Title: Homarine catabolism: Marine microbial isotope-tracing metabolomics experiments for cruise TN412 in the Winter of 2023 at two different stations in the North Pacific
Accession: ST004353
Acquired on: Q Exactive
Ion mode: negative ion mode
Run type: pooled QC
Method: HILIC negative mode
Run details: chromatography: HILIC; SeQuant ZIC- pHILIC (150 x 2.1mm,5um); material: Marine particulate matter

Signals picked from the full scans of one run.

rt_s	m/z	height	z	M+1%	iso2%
579	283.637	4.3e4	-	-	-
580	90.970	2.6e5	-	-	-
580	100.984	2.5e5	-	-	-
580	122.966	1.4e5	-	-	-
580	163.896	1.1e5	-	-	-
580	94.029	3.8e4	-	-	-
580	235.121	3.8e4	-	-	-
581	188.939	8.5e4	-	-	-
583	114.055	1.4e5	-	-	-
583	177.040	8.1e4	-	-	-
583	212.235	3.8e4	-	-	-
584	180.957	1.3e5	-	-	-
584	162.959	8.5e4	-	-	-
584	337.906	4.8e4	-	-	-
584	135.970	4.6e4	-	-	-
584	166.957	4.1e4	-	-	-
585	71.013	4.0e4	-	-	-
586	82.029	2.1e5	-	-	-
586	69.008	6.6e4	-	-	-
586	129.091	5.8e4	-	-	-
586	190.073	4.8e4	-	-	-
586	216.089	3.7e4	-	-	-
587	116.927	1.5e5	-	-	-
587	110.035	1.2e5	-	-	-
587	228.932	7.3e4	-	-	-
587	173.082	6.3e4	-	-	-
587	154.947	5.2e4	-	-	-
587	132.983	5.2e4	-	-	-
587	134.960	4.1e4	-	-	-
587	152.046	3.7e4	-	-	-
588	246.930	8.0e4	-	-	-
588	282.084	7.1e4	-	-	-
589	172.957	1.1e5	-	-	-
590	135.067	3.8e4	-	-	-
591	76.990	9.1e4	-	-	-
591	169.098	6.8e4	-	-	-
591	96.984	5.8e4	-	-	-
591	198.078	4.4e4	-	-	-
592	140.965	1.1e5	-	-	-
592	211.912	7.6e4	-	-	-
592	61.027	6.6e4	-	-	-
592	260.731	5.3e4	-	-	-
592	258.733	4.8e4	-	-	-
592	78.966	4.3e4	-	-	-
593	61.017	4.1e5	-	-	-
594	216.780	8.8e4	-	-	-
595	414.163	1.5e5	-	-	-
595	218.778	3.7e4	-	-	-
596	214.783	8.7e4	-	-	-
596	61.036	7.7e4	-	-	-
596	61.027	7.2e4	-	-	-
596	212.785	4.5e4	-	-	-
598	136.877	2.3e5	-	-	-
598	119.946	5.8e4	-	-	-
599	138.874	2.4e5	-	-	-
599	140.872	7.7e4	-	-	-
599	174.828	4.8e4	-	-	-
600	170.833	2.1e5	-	-	-
600	133.040	5.3e4	-	-	-
601	214.081	1.0e5	-	-	-
601	256.236	4.7e4	-	-	-
602	182.929	1.4e5	-	-	-
602	160.051	5.1e4	-	-	-
603	169.833	5.5e4	-	-	-
604	152.995	2.0e5	-	-	-
604	96.008	4.4e4	-	-	-
604	132.899	4.2e4	-	-	-
605	253.093	2.1e5	-	-	-
605	172.830	1.2e5	-	-	-
605	74.961	1.1e5	-	-	-
605	130.956	6.0e4	-	-	-
605	167.836	4.9e4	-	-	-
606	141.066	8.2e4	-	-	-
606	184.927	6.3e4	-	-	-
607	293.176	4.4e4	-	-	-
607	61.017	2.6e5	-	-	-
607	168.835	1.1e5	-	-	-
607	333.019	8.6e4	-	-	-
607	335.017	6.9e4	-	-	-
607	134.071	4.2e4	-	-	-
607	113.034	4.0e4	-	-	-
607	152.046	3.7e4	-	-	-
608	135.894	8.2e4	-	-	-
608	180.066	5.6e4	-	-	-
608	76.958	5.3e4	-	-	-
609	61.017	3.1e5	-	-	-
609	136.891	2.0e5	-	-	-
610	121.028	7.9e4	-	-	-
610	170.996	5.1e4	-	-	-
610	71.013	4.2e4	-	-	-
610	165.019	4.1e4	-	-	-
611	215.032	2.6e5	-	-	-
611	95.979	1.2e5	-	-	-
611	217.030	1.0e5	-	-	-
611	157.005	5.5e4	-	-	-
611	209.934	4.8e4	-	-	-
611	154.880	4.1e4	-	-	-
611	242.104	3.7e4	-	-	-
612	210.931	2.0e5	-	-	-
612	159.905	1.6e5	-	-	-
612	172.841	7.5e4	-	-	-
613	187.097	1.7e5	-	-	-
613	174.838	1.2e5	-	-	-
613	212.960	1.1e5	-	-	-
613	146.866	9.7e4	-	-	-
613	286.912	9.7e4	-	-	-
613	79.956	6.5e4	-	-	-
613	288.909	5.0e4	-	-	-
613	184.062	4.9e4	-	-	-
613	133.059	4.0e4	-	-	-
613	200.094	3.7e4	-	-	-
613	190.073	3.7e4	-	-	-
613	96.008	3.7e4	-	-	-
614	107.036	2.7e5	-	-	-
614	248.925	1.4e5	-	-	-
614	312.909	1.2e5	1	31	-
614	158.908	7.4e4	-	-	-
614	258.921	6.5e4	-	-	-
614	329.923	3.7e4	-	-	-
615	212.948	3.9e5	1	15	48
615	132.867	1.2e5	-	-	-
615	330.919	1.2e5	-	-	-
615	176.836	8.0e4	-	-	-
615	134.864	7.7e4	-	-	-
615	150.055	5.4e4	-	-	-
616	250.922	1.5e5	-	-	-
616	252.919	4.7e4	-	-	-
617	210.842	5.1e4	-	-	-
617	270.798	4.2e4	-	-	-
618	150.886	8.4e4	-	-	-
619	232.924	8.0e4	-	-	-
619	332.916	6.8e4	-	-	-
619	268.801	6.5e4	-	-	-
619	266.804	5.1e4	-	-	-
620	122.035	1.6e5	-	-	-
620	69.008	7.0e4	-	-	-
620	152.046	5.1e4	-	-	-
620	114.019	4.4e4	-	-	-
620	138.030	4.2e4	-	-	-
620	186.850	4.0e4	-	-	-
620	162.078	3.9e4	-	-	-
620	94.029	3.7e4	-	-	-
621	188.847	5.1e4	-	-	-
622	133.886	2.3e5	-	-	-
622	152.883	9.5e4	-	-	-
622	202.073	4.5e4	-	-	-
622	246.807	4.0e4	-	-	-
622	208.845	3.7e4	-	-	-
624	107.035	3.9e5	-	-	-
624	314.906	5.5e4	-	-	-
624	136.880	3.9e4	-	-	-
625	143.045	8.0e4	-	-	-
625	212.940	4.1e4	-	-	-
625	98.973	3.7e4	-	-	-
626	177.040	3.1e5	1	7	-
626	61.027	4.3e4	-	-	-
627	67.029	4.3e4	-	-	-
628	96.921	2.5e5	-	-	-
628	61.017	2.4e5	-	-	-
628	87.008	1.2e5	-	-	-
628	105.018	5.1e4	-	-	-
630	199.037	9.3e4	-	-	-
630	127.050	7.1e4	-	-	-
631	155.011	4.2e4	-	-	-
633	92.024	2.8e5	-	-	-
633	65.013	2.6e5	-	-	-
633	145.051	2.6e5	-	-	-
633	130.040	2.1e5	-	-	-
633	148.051	1.9e5	-	-	-
633	136.051	1.9e5	-	-	-
633	82.040	1.8e5	-	-	-
633	122.035	1.7e5	-	-	-
633	68.013	1.5e5	-	-	-
633	163.062	1.5e5	-	-	-
633	118.040	1.4e5	-	-	-
633	66.008	1.4e5	-	-	-
633	110.035	1.4e5	-	-	-
633	159.067	1.4e5	-	-	-
633	82.029	1.3e5	-	-	-
633	107.024	1.2e5	-	-	-
633	90.009	1.1e5	-	-	-
633	147.067	9.9e4	-	-	-
633	186.078	9.8e4	-	-	-
633	93.008	9.7e4	-	-	-
633	150.066	9.2e4	-	-	-
633	108.019	8.2e4	-	-	-
633	116.024	6.8e4	-	-	-
633	146.071	6.7e4	-	-	-
633	125.035	6.6e4	-	-	-
633	121.040	6.0e4	-	-	-
633	172.028	5.8e4	-	-	-
633	84.019	5.6e4	-	-	-
633	119.024	5.0e4	-	-	-
633	173.046	5.0e4	-	-	-
633	104.024	4.8e4	-	-	-
633	113.035	3.8e4	-	-	-
633	174.078	3.7e4	-	-	-
634	80.916	3.0e5	-	-	-
634	131.035	2.0e5	-	-	-
634	121.051	1.9e5	-	-	-
